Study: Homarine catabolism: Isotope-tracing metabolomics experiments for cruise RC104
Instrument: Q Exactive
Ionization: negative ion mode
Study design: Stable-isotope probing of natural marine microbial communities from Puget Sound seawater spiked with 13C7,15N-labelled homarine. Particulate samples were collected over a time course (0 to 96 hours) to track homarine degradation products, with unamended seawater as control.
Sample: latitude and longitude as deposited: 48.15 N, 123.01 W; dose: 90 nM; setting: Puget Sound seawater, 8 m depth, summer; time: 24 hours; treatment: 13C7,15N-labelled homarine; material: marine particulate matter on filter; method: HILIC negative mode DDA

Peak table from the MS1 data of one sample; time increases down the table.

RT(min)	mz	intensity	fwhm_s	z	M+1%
8.16	132.041	2.9e4	17	-	-
8.16	135.030	2.6e4	20	-	-
8.16	61.004	1.4e4	86	-	-
8.18	148.043	8.8e4	16	-	-
8.18	131.044	6.0e4	24	-	-
8.18	170.996	5.7e4	17	-	-
8.18	61.017	4.0e4	9	-	-
8.18	136.862	2.7e4	6	-	-
8.18	168.049	2.5e4	29	-	-
8.21	123.901	3.9e4	56	-	-
8.21	213.012	2.2e4	21	-	-
8.23	267.073	1.1e5	20	1	16
8.23	209.968	8.2e4	25	-	-
8.23	211.279	4.6e4	22	-	-
8.23	190.009	3.0e4	18	-	-
8.23	162.041	2.0e4	19	-	-
8.25	61.036	3.9e4	26	-	-
8.27	102.055	9.0e4	226	-	-
8.27	145.051	7.6e4	13	-	-
8.27	111.055	5.1e4	13	-	-
8.27	65.997	2.5e4	20	-	-
8.27	158.955	1.4e4	37	-	-
8.27	62.984	1.3e4	9	-	-
8.32	130.040	4.7e4	9	-	-
8.32	61.115	2.2e4	10	-	-
8.32	116.899	1.5e4	12	-	-
8.34	139.015	6.5e4	21	-	-
8.34	212.018	4.4e4	35	-	-
8.34	61.998	3.2e4	34	-	-
8.34	61.036	2.3e4	20	-	-
8.38	127.050	1.8e4	14	-	-
8.38	100.945	1.8e4	65	-	-
8.40	121.028	3.0e4	28	-	-
8.40	176.032	2.7e4	21	-	-
8.40	216.025	2.4e4	17	-	-
8.40	188.092	2.1e4	18	-	-
8.42	154.050	4.5e4	14	-	-
8.42	103.919	3.6e4	101	-	-
8.44	159.886	2.8e4	44	-	-
8.47	96.934	2.9e4	39	-	-
8.47	194.939	1.7e4	59	-	-
8.49	61.016	2.6e4	9	-	-
8.49	136.862	2.5e4	19	-	-
8.49	101.034	1.7e4	30	-	-
8.51	141.000	9.6e4	65	-	-
8.51	132.867	8.6e4	77	-	-
8.51	203.082	7.6e4	19	-	-
8.51	115.039	3.2e4	15	-	-
8.51	345.130	2.6e4	19	-	-
8.51	154.946	2.5e4	19	-	-
8.51	61.004	1.7e4	68	-	-
8.51	129.055	1.7e4	12	-	-
8.51	244.905	1.7e4	31	-	-
8.53	211.280	4.6e4	37	-	-
8.53	114.901	3.0e4	25	-	-
8.55	146.045	3.6e4	18	-	-
8.55	134.865	3.5e4	29	-	-
8.55	129.959	2.0e4	41	-	-
8.55	207.944	1.9e4	28	-	-
8.58	134.864	4.9e4	55	-	-
8.58	136.862	2.7e4	12	-	-
8.58	125.899	1.8e4	45	-	-
8.63	145.051	8.0e4	9	-	-
8.63	131.035	4.8e4	7	-	-
8.63	94.992	2.6e4	113	-	-
8.63	66.008	2.5e4	8	-	-
8.63	152.046	1.5e4	18	-	-
8.65	61.016	2.3e4	8	-	-
8.65	299.125	1.7e4	11	-	-
8.65	107.037	1.6e4	34	-	-
8.65	133.059	1.5e4	34	-	-
8.65	182.931	1.4e4	41	-	-
8.67	283.078	5.2e4	19	-	-
8.67	121.028	2.4e4	7	-	-
8.67	264.060	1.6e4	15	-	-
8.67	250.037	1.5e4	17	-	-
8.69	141.066	3.2e4	15	-	-
8.69	61.003	1.4e4	32	-	-
8.71	122.966	8.5e4	42	-	-
8.71	84.008	5.3e4	41	-	-
8.71	222.914	3.5e4	44	-	-
8.71	189.087	2.8e4	27	-	-
8.71	173.046	2.4e4	11	-	-
8.71	165.077	1.6e4	32	-	-
8.71	174.066	1.4e4	15	-	-
8.74	145.051	1.1e5	11	-	-
8.74	131.035	6.2e4	7	-	-
8.74	166.957	4.4e4	49	-	-
8.74	90.008	2.4e4	19	-	-
8.74	204.913	2.4e4	47	-	-
8.74	116.024	2.2e4	10	-	-
8.74	198.074	2.1e4	18	-	-
8.74	225.089	1.6e4	8	-	-
8.74	110.043	1.5e4	27	-	-
8.74	183.067	1.5e4	11	-	-
8.74	89.013	1.4e4	12	-	-
8.76	162.959	8.9e4	45	-	-
8.76	156.942	7.4e4	40	-	-
8.76	188.939	5.1e4	41	-	-
8.76	212.016	4.6e4	14	-	-
